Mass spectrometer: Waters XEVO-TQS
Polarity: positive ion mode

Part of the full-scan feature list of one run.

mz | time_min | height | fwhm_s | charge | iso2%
715.494 | 3.56 | 1.3e8 | 23 | - | -
715.686 | 3.56 | 1.2e8 | 18 | - | -
715.558 | 3.56 | 1.2e8 | 20 | - | -
715.942 | 3.56 | 1.1e8 | 22 | - | -
715.814 | 3.56 | 1.1e8 | 23 | - | -
715.878 | 3.56 | 1.1e8 | 22 | - | -
716.006 | 3.56 | 1.1e8 | 22 | - | -
716.070 | 3.56 | 1.0e8 | 20 | - | -
716.134 | 3.56 | 9.7e7 | 23 | - | -
716.198 | 3.56 | 9.2e7 | 22 | - | -
716.262 | 3.56 | 8.3e7 | 17 | - | -
716.326 | 3.56 | 6.5e7 | 20 | - | -
716.390 | 3.56 | 5.7e7 | 16 | - | -
716.454 | 3.56 | 4.6e7 | 8 | - | -
715.622 | 3.58 | 1.2e8 | 22 | - | -
202.110 | 3.58 | 1.1e8 | 5 | - | -
202.174 | 3.58 | 1.1e8 | 7 | - | -
202.238 | 3.58 | 1.1e8 | 5 | - | -
202.046 | 3.58 | 1.0e8 | 5 | - | -
202.302 | 3.58 | 1.0e8 | 6 | - | -
202.366 | 3.58 | 9.9e7 | 5 | - | -
201.982 | 3.58 | 9.8e7 | 7 | - | -
201.854 | 3.58 | 9.5e7 | 5 | - | -
201.918 | 3.58 | 9.3e7 | 6 | - | -
201.790 | 3.58 | 9.0e7 | 5 | - | -
201.726 | 3.58 | 8.0e7 | 5 | - | -
202.430 | 3.58 | 7.4e7 | 5 | - | -
716.518 | 3.58 | 4.1e7 | 5 | - | -
362.666 | 3.60 | 3.6e7 | 16 | - | -
733.544 | 3.66 | 4.7e7 | 9 | - | -
733.608 | 3.66 | 4.3e7 | 6 | - | -
760.363 | 3.66 | 3.8e7 | 186 | - | -
686.499 | 3.77 | 3.7e7 | 66 | - | -
833.842 | 3.82 | 4.1e7 | 191 | - | -
326.754 | 3.84 | 4.4e7 | 181 | - | -
833.458 | 3.84 | 4.3e7 | 196 | - | -
326.818 | 3.84 | 4.3e7 | 180 | - | -
833.650 | 3.84 | 4.1e7 | 188 | - | -
833.906 | 3.84 | 4.1e7 | 202 | - | -
694.436 | 3.84 | 4.0e7 | 180 | - | -
833.266 | 3.84 | 4.0e7 | 185 | - | -
712.230 | 3.86 | 6.4e7 | 321 | - | -
712.422 | 3.86 | 4.1e7 | 176 | - | -
833.586 | 3.86 | 4.0e7 | 191 | - | -
833.202 | 3.86 | 3.9e7 | 189 | - | -
694.308 | 3.88 | 5.7e7 | 195 | - | -
712.358 | 3.88 | 4.9e7 | 184 | - | -
327.138 | 3.88 | 4.7e7 | 180 | - | -
327.074 | 3.88 | 4.6e7 | 188 | - | -
326.946 | 3.88 | 4.4e7 | 185 | - | -
326.561 | 3.88 | 4.2e7 | 193 | - | -
833.714 | 3.88 | 4.2e7 | 192 | - | -
760.427 | 3.88 | 3.5e7 | 9 | - | -
327.010 | 3.90 | 4.8e7 | 178 | - | -
326.882 | 3.90 | 4.4e7 | 186 | - | -
513.737 | 3.90 | 4.2e7 | 183 | - | -
833.394 | 3.90 | 4.1e7 | 197 | - | -
327.266 | 3.90 | 3.7e7 | 176 | - | -
712.294 | 3.92 | 5.9e7 | 193 | - | -
240.202 | 3.92 | 3.5e7 | 13 | - | -
694.372 | 3.94 | 4.7e7 | 181 | - | -
326.690 | 3.94 | 4.5e7 | 190 | - | -
326.626 | 3.94 | 4.2e7 | 188 | - | -
326.498 | 3.94 | 4.1e7 | 185 | - | -
833.970 | 3.94 | 3.9e7 | 191 | - | -
834.162 | 3.94 | 3.6e7 | 176 | - | -
834.226 | 3.94 | 3.6e7 | 45 | - | -
831.474 | 3.96 | 4.3e7 | 193 | - | -
833.330 | 3.96 | 3.9e7 | 189 | - | -
834.098 | 3.96 | 3.8e7 | 184 | - | -
327.202 | 3.98 | 4.0e7 | 181 | - | -
240.330 | 3.98 | 3.4e7 | 6 | - | -
833.778 | 4.00 | 4.1e7 | 196 | - | -
834.034 | 4.02 | 4.0e7 | 194 | - | -
240.266 | 4.02 | 3.3e7 | 11 | - | -
760.299 | 4.03 | 4.0e7 | 191 | - | -
362.666 | 4.07 | 3.2e7 | 5 | - | -
148.012 | 4.22 | 6.7e7 | 8 | - | -
148.076 | 4.22 | 6.6e7 | 8 | - | -
148.204 | 4.22 | 6.5e7 | 8 | - | -
148.268 | 4.22 | 6.4e7 | 8 | - | -
148.140 | 4.22 | 6.4e7 | 8 | - | -
147.884 | 4.22 | 6.4e7 | 8 | - | -
147.948 | 4.22 | 6.1e7 | 8 | - | -
147.820 | 4.22 | 5.8e7 | 8 | - | -
147.692 | 4.22 | 5.3e7 | 6 | - | -
148.332 | 4.22 | 5.2e7 | 6 | - | -
147.628 | 4.22 | 4.6e7 | 6 | - | -
147.756 | 4.24 | 5.6e7 | 7 | - | -
240.202 | 4.24 | 3.5e7 | 71 | - | -
240.074 | 4.30 | 3.4e7 | 25 | - | -
733.544 | 4.34 | 4.9e7 | 164 | - | -
239.946 | 4.34 | 3.0e7 | 6 | - | -
734.120 | 4.36 | 3.4e7 | 9 | - | -
686.563 | 4.36 | 3.0e7 | 9 | - | -
240.394 | 4.38 | 3.4e7 | 27 | - | -
240.138 | 4.40 | 3.4e7 | 43 | - | -
709.221 | 4.45 | 3.4e7 | 14 | - | -
240.330 | 4.53 | 3.4e7 | 37 | - | -
239.946 | 4.53 | 2.9e7 | 13 | - | -
